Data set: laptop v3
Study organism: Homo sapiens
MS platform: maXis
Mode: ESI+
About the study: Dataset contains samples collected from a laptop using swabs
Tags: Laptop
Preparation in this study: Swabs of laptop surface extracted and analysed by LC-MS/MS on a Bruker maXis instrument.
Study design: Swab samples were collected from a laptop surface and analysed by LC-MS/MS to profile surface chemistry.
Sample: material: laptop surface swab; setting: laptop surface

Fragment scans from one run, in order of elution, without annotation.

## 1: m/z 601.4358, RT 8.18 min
317.170/100
601.440/66
345.205/63
599.433/56
226.957/29
318.170/26
347.178/26
347.220/24
233.075/23
357.268/21
317.129/21
346.207/21
147.120/18
289.260/18
321.173/17
598.457/16
273.100/16
249.162/15
265.974/15
576.061/15
271.027/15
299.155/15
333.162/15
508.776/15
598.405/14
173.136/14
175.991/14
349.197/14
460.300/14
445.330/14
319.189/13
318.137/13
158.968/13
205.082/13
231.191/13
320.148/13

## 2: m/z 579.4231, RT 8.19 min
579.424/100
577.405/76
576.378/39
576.429/30
293.157/19
267.120/17
269.141/16
211.092/16
239.126/15
390.821/15
121.065/14
231.059/14
267.168/14
202.058/14
283.101/13
319.176/13
417.901/13
560.988/13
171.100/13
276.204/13
292.152/13
321.234/13
515.364/13
254.813/12
291.164/12
299.165/12
302.207/12
307.184/12
127.950/12
529.289/12
218.926/12
294.151/12
511.071/12
162.938/11
249.153/11
313.282/11

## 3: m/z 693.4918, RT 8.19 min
691.494/100
690.470/75
361.229/34
691.969/33
409.216/32
690.971/32
158.964/29
690.536/27
233.110/25
435.236/25
209.079/24
283.116/24
357.269/22
689.466/21
211.092/20
689.491/19
221.968/18
357.164/18
205.085/17
325.184/17
311.943/17
466.305/17
198.081/17
281.131/17
664.924/17
605.034/17
188.084/16
623.439/16
293.122/16
376.167/16
219.130/16
107.085/15
216.924/15
364.211/15
573.920/15
672.449/15

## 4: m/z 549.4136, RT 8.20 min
547.397/100
549.413/60
209.115/22
291.157/20
306.185/16
547.470/16
133.100/15
263.136/15
309.171/15
181.095/14
291.190/14
479.365/14
547.334/14
386.227/12
505.463/11
261.140/11
265.969/11
271.131/11
167.102/11
253.092/11
276.836/11
290.174/11
325.898/11
121.096/11
290.144/11
472.297/11
128.062/10
162.994/10
224.017/10
177.082/10
483.373/10
252.201/10
231.011/9
393.424/9
135.078/9
237.148/9

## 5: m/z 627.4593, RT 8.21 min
627.457/100
375.214/21
345.199/20
625.438/19
197.075/17
373.211/17
173.158/15
345.158/14
464.074/14
538.363/14
561.412/14
371.219/14
329.249/14
423.352/14
225.901/14
213.075/13
171.100/13
461.380/13
517.424/13
255.810/13
496.799/13
233.119/12
326.358/12
335.277/12
357.201/12
624.476/12
247.089/12
305.162/12
342.172/12
624.440/12
151.077/12
219.056/12
221.112/12
267.122/12
333.166/12
419.312/12

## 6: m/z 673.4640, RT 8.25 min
673.465/100
417.222/38
671.455/17
418.225/12
317.174/11
158.966/9
377.225/9
233.074/8
419.237/8
235.095/8
670.467/8
416.206/8
399.221/7
607.431/7
515.398/7
319.188/7
373.211/7
557.396/7
212.029/7
284.267/7
363.229/7
337.177/6
350.283/6
531.399/6
669.980/6
137.096/6
669.422/6
345.234/6
133.107/6
267.155/6
379.236/6
415.311/6
163.000/6
343.245/6
361.230/6
417.308/6

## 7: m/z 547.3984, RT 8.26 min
547.394/100
545.405/20
545.368/13
261.147/13
291.198/12
343.224/10
411.152/9
374.915/9
477.398/9
263.170/8
264.166/8
545.498/8
111.079/8
289.193/8
319.935/8
191.105/8
251.043/8
482.286/8
267.122/8
515.726/8
194.959/8
483.317/8
193.128/7
428.146/7
325.195/7
291.161/7
331.704/7
430.289/7
480.369/7
290.188/7
151.964/6
529.397/6
204.189/6
292.285/6
305.135/6
395.379/6

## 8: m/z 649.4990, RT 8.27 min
647.451/100
647.557/40
335.180/37
391.246/37
347.217/36
211.093/30
364.246/28
646.460/27
545.697/26
606.484/25
297.174/25
346.294/24
135.087/23
165.091/23
319.187/23
363.240/23
121.102/23
233.115/23
71.978/22
230.199/22
512.989/21
393.248/21
645.457/21
365.150/20
397.196/20
632.447/20
153.091/20
247.124/20
579.417/20
585.416/20
111.094/19
475.344/19
219.056/19
375.220/19
601.421/19
623.482/19

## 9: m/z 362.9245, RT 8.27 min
158.963/100
226.950/50
184.078/40
67.994/30
302.141/28
191.143/26
333.169/26
227.981/25
249.942/25
338.021/25
361.163/23
97.071/23
172.813/23
324.833/23
360.253/23
361.222/23
319.202/22
325.224/22
361.261/21
361.288/21
191.105/19
338.116/19
284.313/19
209.138/18
347.193/18
345.169/18
276.181/17
361.363/17
184.896/15

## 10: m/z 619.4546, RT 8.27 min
617.443/100
619.451/43
333.167/30
335.186/29
334.170/18
363.218/16
616.427/15
317.170/13
209.082/12
422.356/9
247.133/8
331.154/8
617.014/8
226.955/7
235.125/7
291.200/7
559.313/7
336.261/7
361.202/7
551.552/7
607.003/7
168.104/7
177.096/7
617.884/7
156.132/7
161.136/7
289.173/7
362.199/6
145.115/6
283.168/6
616.470/6
380.376/6
187.147/6
261.155/6
543.414/6
598.435/6

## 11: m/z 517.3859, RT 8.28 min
233.115/100
517.384/25
234.119/19
235.127/5
261.148/4

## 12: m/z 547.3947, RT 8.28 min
547.395/100
261.145/29
545.419/18
262.150/12
291.199/10
289.181/9
203.176/9
347.218/9
432.096/9
487.351/8
244.168/8
481.407/8
290.187/8
475.964/7
261.053/7
263.128/7
89.041/7
473.343/7
121.060/7
275.157/7
209.123/7
280.237/7
145.105/7
428.767/7
250.121/6
340.144/6
450.016/6
221.118/6
261.108/6
505.353/6
263.171/6
389.018/6
529.389/6
531.368/6
255.035/6
207.905/6

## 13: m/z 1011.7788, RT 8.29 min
517.384/100
233.116/72
518.390/35
1009.727/24
1009.688/22
362.927/16
1007.702/15
519.400/15
465.287/15
226.953/13
714.465/12
234.120/11
291.194/11
739.385/10
548.394/10
277.140/10
547.394/10
125.062/9
129.835/9
225.116/9
312.993/9
322.254/9
392.221/9
901.785/9
183.099/8
373.207/8
573.148/8
671.456/8
111.115/8
271.125/8
343.136/8
394.951/8
487.337/8
1008.750/8
228.010/8
842.572/8

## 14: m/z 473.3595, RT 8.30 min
473.360/100
471.345/17
195.047/15
135.119/14
103.074/13
266.248/13
452.372/12
157.125/12
235.274/12
303.369/10
119.080/10
225.122/10
431.278/10
121.106/10
204.263/9
228.807/9
233.766/9
451.366/9
215.856/9
323.118/8
429.331/8
184.885/8
366.133/8
404.249/8
417.290/8
271.147/7
447.972/6

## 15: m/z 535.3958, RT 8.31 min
535.394/100
533.406/38
377.201/10
197.977/10
129.993/10
211.100/9
470.190/9
477.267/9
144.928/9
448.346/9
465.321/9
533.478/9
363.806/8
491.345/8
499.337/8
533.318/8
290.170/8
430.308/8
532.399/8
227.059/8
248.996/8
279.156/8
284.296/8
265.969/7
441.158/7
495.329/7
320.204/7
234.165/7
139.117/7
175.034/7
351.001/7
447.343/7
183.110/6
279.203/6
517.410/6
351.206/6

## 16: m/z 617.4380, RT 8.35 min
617.438/100
333.167/30
615.415/11
334.171/9
331.156/8
315.156/8
335.180/7
615.462/7
333.209/6
173.140/5
359.178/4
139.102/4
361.191/4
614.429/4
303.155/4
361.238/4
579.757/4
131.089/3
568.939/3
167.033/3
175.959/3
206.990/3
301.005/3
319.252/3
396.376/3
412.366/3
244.139/3
235.998/3
401.201/3
86.965/3
209.078/3
603.412/3
145.096/3
334.215/3
438.087/3
599.441/3

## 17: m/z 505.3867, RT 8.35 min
505.384/100
265.966/10
275.131/6
285.794/5
233.220/5
492.823/5
178.063/5
197.973/5
301.198/5
373.231/5
464.405/5
223.128/5
348.272/5
390.279/5
496.525/4
394.343/4
396.166/4
420.237/4
53.944/4
427.858/4
429.180/4
465.992/4
502.405/4
503.399/4
128.950/4
461.320/4
485.321/4
498.832/4
252.877/4
498.428/4
324.908/4
184.901/3
251.999/3
487.962/3
502.374/3
491.169/3

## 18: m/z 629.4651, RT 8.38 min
629.474/100
345.202/42
627.459/29
173.156/24
626.435/19
466.916/15
347.219/15
361.203/15
561.423/14
249.147/12
347.275/12
231.192/12
457.340/12
563.422/12
273.175/11
229.186/10
325.152/10
362.930/10
378.756/10
411.188/10
431.296/10
598.454/10
182.065/10
279.150/9
315.204/9
342.176/9
403.251/9
430.293/9
185.134/9
303.195/9
377.237/9
537.847/9
599.423/9
602.450/9
626.838/9
270.265/9

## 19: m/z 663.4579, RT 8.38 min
233.076/100
663.466/86
661.466/39
234.079/20
377.231/18
405.232/13
158.965/13
660.493/12
505.388/12
365.142/11
437.899/8
347.219/8
184.891/8
109.106/7
422.242/7
431.349/7
573.416/7
253.105/7
477.372/7
235.088/7
537.206/7
375.216/7
439.186/7
661.954/7
136.029/7
548.376/7
347.260/7
531.364/7
167.074/6
331.154/6
389.234/6
495.339/6
177.130/6
205.048/6
287.157/6
387.203/6

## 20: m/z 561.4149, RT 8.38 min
561.410/100
303.196/29
559.396/24
559.476/16
303.152/13
306.169/13
491.371/13
119.095/12
338.950/11
301.168/11
495.303/11
517.896/11
277.145/10
433.367/10
226.964/10
307.171/10
501.367/10
273.074/9
341.301/9
304.153/9
472.190/9
495.396/9
237.145/9
303.235/9
321.206/9
445.220/9
262.160/8
305.222/8
304.868/8
226.919/8
491.280/8
558.406/8
291.874/8
302.172/8
305.174/8
324.690/8

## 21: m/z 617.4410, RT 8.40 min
617.439/100
333.166/10
615.430/7
335.183/6
331.152/5
359.182/4
303.154/3
249.134/3
334.168/3
363.219/3
166.089/2
614.268/2
345.204/2
502.356/2
214.078/2
319.355/2
226.953/2
93.069/2
223.101/2
265.106/2
411.373/2
499.356/2
593.958/2
201.163/2
318.172/2
319.187/2
220.132/2
435.066/2
203.190/2
275.270/2
317.182/2
390.180/2
147.122/2
240.951/2
307.200/2
332.151/2

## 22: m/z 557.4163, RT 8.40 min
301.178/100
557.415/49
302.185/41
277.141/30
299.155/25
555.399/25
305.174/20
303.182/18
304.210/16
415.327/16
231.904/15
453.343/15
100.913/14
297.856/14
217.080/12
263.850/12
317.173/12
486.422/12
301.224/12
186.050/11
431.324/11
471.758/11
461.359/11
179.136/11
280.201/11
129.982/10
181.034/10
259.132/10
283.161/10
461.325/10
300.167/10
315.183/10
451.355/10
233.114/9
207.212/9
245.192/9

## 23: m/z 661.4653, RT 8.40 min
661.467/100
405.226/28
659.464/27
233.075/23
489.349/22
505.382/17
195.100/16
319.187/14
377.225/14
403.253/12
261.146/11
658.471/11
241.108/10
563.424/10
481.382/9
317.180/9
305.135/8
378.257/8
377.182/8
561.426/8
137.101/8
545.411/7
109.105/7
249.076/7
155.100/7
515.319/7
127.112/7
128.114/7
287.167/7
333.213/7
522.481/7
377.313/6
150.994/6
247.139/6
252.880/6
347.215/6

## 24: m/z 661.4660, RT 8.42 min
661.468/100
659.487/35
195.097/23
261.144/19
403.254/19
377.230/16
545.412/16
467.377/13
406.279/13
546.411/13
377.198/12
489.357/12
506.420/12
402.228/12
658.496/11
385.222/11
405.226/10
603.453/10
255.130/10
356.676/10
319.187/9
658.458/9
645.449/9
349.195/9
590.357/9
267.815/8
109.100/8
587.428/8
602.444/8
383.145/8
506.394/8
223.098/8
320.192/8
463.347/8
375.176/7
160.826/7

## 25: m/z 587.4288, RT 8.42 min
317.171/100
318.178/51
587.435/37
307.189/31
585.454/29
305.173/21
585.402/18
302.178/17
471.335/17
319.188/16
243.951/14
277.141/14
333.194/13
350.201/12
251.141/12
302.137/11
63.969/11
139.073/11
300.167/11
233.226/11
131.960/10
233.119/10
301.147/10
301.178/10
567.838/10
133.102/9
512.731/9
584.460/9
357.307/9
234.119/9
246.152/9
231.752/9
553.374/9
205.042/9
305.138/9
237.108/8

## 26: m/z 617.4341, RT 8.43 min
617.440/100
333.168/42
615.429/24
334.172/14
315.158/14
362.199/10
334.211/7
362.437/7
317.173/7
361.222/7
519.331/6
462.363/6
602.420/6
381.982/6
320.162/5
359.218/5
237.105/5
335.179/5
361.197/5
475.943/5
331.147/5
351.210/5
307.193/5
480.390/5
504.305/5
555.500/5
178.161/5
337.195/5
360.214/5
363.214/5
462.145/5
573.444/5
177.087/5
319.195/5
487.324/5
606.512/5

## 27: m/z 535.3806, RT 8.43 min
265.966/100
533.336/98
473.434/85
307.142/83
263.162/81
165.085/80
383.239/80
129.986/78
475.115/75
533.502/73
198.963/66
249.139/66
532.398/66
216.169/64
469.363/64
212.794/63
226.952/63
277.173/61
279.156/61
283.161/59
214.174/58
288.311/58
465.378/58
526.652/58
532.450/56
275.141/54
533.385/54
461.333/53
363.775/51
447.333/51
498.370/51
250.149/49
530.314/49
314.818/47
324.066/47
441.865/47

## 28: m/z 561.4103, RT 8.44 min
561.410/100
559.394/23
305.176/16
301.179/10
559.516/10
306.185/7
459.370/7
279.152/7
302.189/7
277.150/6
524.747/6
308.028/6
317.254/6
249.118/6
296.937/6
303.179/6
448.334/6
286.783/5
316.185/5
318.098/5
518.470/5
523.194/5
289.128/5
525.343/5
275.164/5
278.184/5
497.367/5
557.484/5
558.945/5
229.165/5
252.874/5
252.912/5
184.886/5
226.952/5
281.137/5
395.295/5

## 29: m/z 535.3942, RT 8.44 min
535.397/100
532.377/17
277.179/16
265.967/10
249.143/10
533.373/9
220.099/9
279.166/8
291.196/8
158.959/8
207.106/8
516.376/8
478.380/8
532.409/8
330.043/7
162.964/7
182.973/7
490.323/7
533.295/7
209.111/7
449.371/7
461.234/7
462.204/7
275.147/6
328.697/6
405.217/6
278.180/6
129.988/6
171.149/5
173.096/5
224.135/5
475.297/5
488.396/5
473.352/5
475.336/5
483.683/5

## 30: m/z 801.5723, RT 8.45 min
799.536/100
226.951/97
517.275/92
486.285/52
547.362/51
799.574/51
800.050/48
545.422/48
265.958/47
337.103/45
431.271/45
515.256/44
473.227/43
738.571/43
624.400/42
411.232/42
785.537/41
218.086/40
251.100/40
445.270/39
646.571/39
129.984/39
233.078/39
517.383/39
563.402/39
158.985/38
226.985/38
234.159/38
277.103/38
392.127/38
485.365/38
519.290/38
670.561/38
123.080/36
151.112/36
258.815/36

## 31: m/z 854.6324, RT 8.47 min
854.630/100
226.951/23
341.209/22
852.590/22
317.166/21
743.477/18
850.598/18
659.460/17
656.419/16
205.074/16
643.457/16
264.943/16
257.155/15
345.218/15
389.203/15
600.568/15
692.639/15
129.989/14
158.973/14
239.961/14
292.163/14
451.228/14
294.186/13
556.866/13
613.350/13
627.326/13
850.556/13
151.148/13
219.060/13
232.058/13
271.100/13
365.028/13
90.978/13
207.138/13
292.966/13
332.215/13

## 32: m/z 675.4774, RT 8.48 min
673.469/100
417.225/91
675.480/45
129.990/30
418.220/28
347.216/20
433.358/18
348.222/16
345.206/16
377.224/15
391.254/15
671.484/15
263.085/15
644.461/13
392.238/13
623.447/13
259.165/12
641.425/12
197.974/11
206.052/11
379.231/11
672.452/11
137.096/11
312.298/11
390.228/11
653.432/11
158.963/11
379.281/11
505.436/11
608.513/11
204.135/10
221.112/10
621.388/10
469.907/10
574.421/10
216.872/10

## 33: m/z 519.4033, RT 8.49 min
235.132/100
519.404/78
517.383/25
516.797/19
110.069/18
516.381/17
133.107/16
233.150/15
234.117/13
413.130/13
208.135/13
270.320/13
147.122/12
161.013/12
217.115/12
333.205/12
449.355/12
209.115/12
210.134/12
236.135/12
198.123/11
204.025/11
261.156/11
517.303/11
233.118/10
184.902/10
337.981/10
129.989/9
516.426/9
264.173/9
368.154/9
263.159/9
475.327/9
503.427/9
234.159/8
366.226/8

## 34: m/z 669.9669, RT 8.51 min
669.966/100
668.460/18
417.225/16
226.954/14
415.201/12
401.238/10
666.476/10
415.313/10
317.173/9
667.462/8
265.960/6
430.940/6
601.446/6
129.985/6
195.097/6
418.243/6
325.205/6
233.082/5
233.123/5
641.436/5
498.903/5
642.134/5
668.327/5
158.966/5
173.151/5
239.124/5
309.184/5
345.239/5
416.203/5
217.121/5
255.117/5
377.194/5
389.215/5

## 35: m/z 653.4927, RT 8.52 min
401.229/100
653.498/40
371.250/24
402.234/19
651.459/16
399.211/15
345.205/15
226.952/13
494.183/12
311.212/12
338.115/12
413.380/11
233.075/11
375.247/11
626.578/11
651.978/10
374.187/10
99.020/10
271.151/10
347.217/9
417.311/9
319.237/9
97.067/9
176.168/9
313.199/9
331.204/9
338.836/9
118.125/9
259.126/9
287.157/9
293.057/9
583.449/9
609.469/9
217.159/8
312.828/8
374.249/8

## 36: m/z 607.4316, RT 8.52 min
607.434/100
605.442/37
265.967/29
197.077/28
147.119/13
137.098/12
151.080/12
123.115/12
604.476/11
603.460/11
195.063/11
111.081/11
233.110/11
549.396/11
130.988/10
327.210/10
417.343/10
275.195/10
470.380/10
307.198/10
156.993/10
277.239/9
107.055/9
129.981/9
161.058/9
164.919/9
540.394/9
313.268/9
339.056/9
492.346/9
524.173/9
200.957/9
495.998/9
563.350/9
158.967/8
301.205/8

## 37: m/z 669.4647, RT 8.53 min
669.464/100
226.952/5
666.469/5
667.459/3
158.969/3
385.206/2
665.478/2
667.500/2
129.985/2
401.240/2
311.293/2
385.183/2
653.511/2
636.447/2
531.397/2
317.185/2
666.764/2
176.154/1
351.284/1
233.120/1
389.215/1
581.739/1
117.092/1
265.969/1
386.236/1
390.285/1
415.210/1
321.094/1
366.982/1
603.438/1
273.147/1
359.198/1
401.933/1
425.868/1
589.023/1

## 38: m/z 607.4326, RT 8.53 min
607.434/100
605.438/43
197.070/20
200.957/18
129.985/16
226.947/15
340.302/14
570.366/12
247.917/11
158.963/11
105.072/11
130.011/11
605.351/11
177.045/11
307.184/11
217.088/11
310.157/10
321.162/10
542.324/10
127.074/10
266.962/10
321.315/10
371.143/10
521.417/10
461.281/9
589.434/9
211.097/9
175.153/9
408.148/9
504.371/9
545.208/9
566.416/9
216.918/9
265.146/9
301.142/9
357.197/9

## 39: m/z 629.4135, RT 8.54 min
629.413/100
219.061/50
345.200/36
346.208/31
627.467/19
335.177/16
220.067/14
167.105/14
261.139/13
365.137/12
560.474/12
343.194/11
179.146/11
263.167/11
121.073/11
437.753/11
125.091/10
257.116/10
627.532/10
149.133/10
347.202/10
221.064/10
261.249/10
151.070/10
211.135/10
412.393/10
614.505/10
627.413/10
173.150/10
187.144/10
579.846/10
157.102/9
344.186/9
374.233/9
617.674/9
626.488/9

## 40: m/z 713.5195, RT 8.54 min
713.517/100
361.238/57
629.418/42
265.967/41
429.256/36
431.209/36
434.229/33
517.385/30
631.437/29
361.209/27
433.219/27
415.213/26
419.226/26
485.312/23
362.157/22
227.209/21
219.069/21
403.253/20
561.404/20
226.951/20
469.280/20
335.178/19
249.115/19
259.106/19
599.465/19
646.459/19
647.466/19
193.044/19
386.186/19
133.125/18
191.098/18
367.215/18
198.988/18
243.094/18
363.206/18
441.246/18
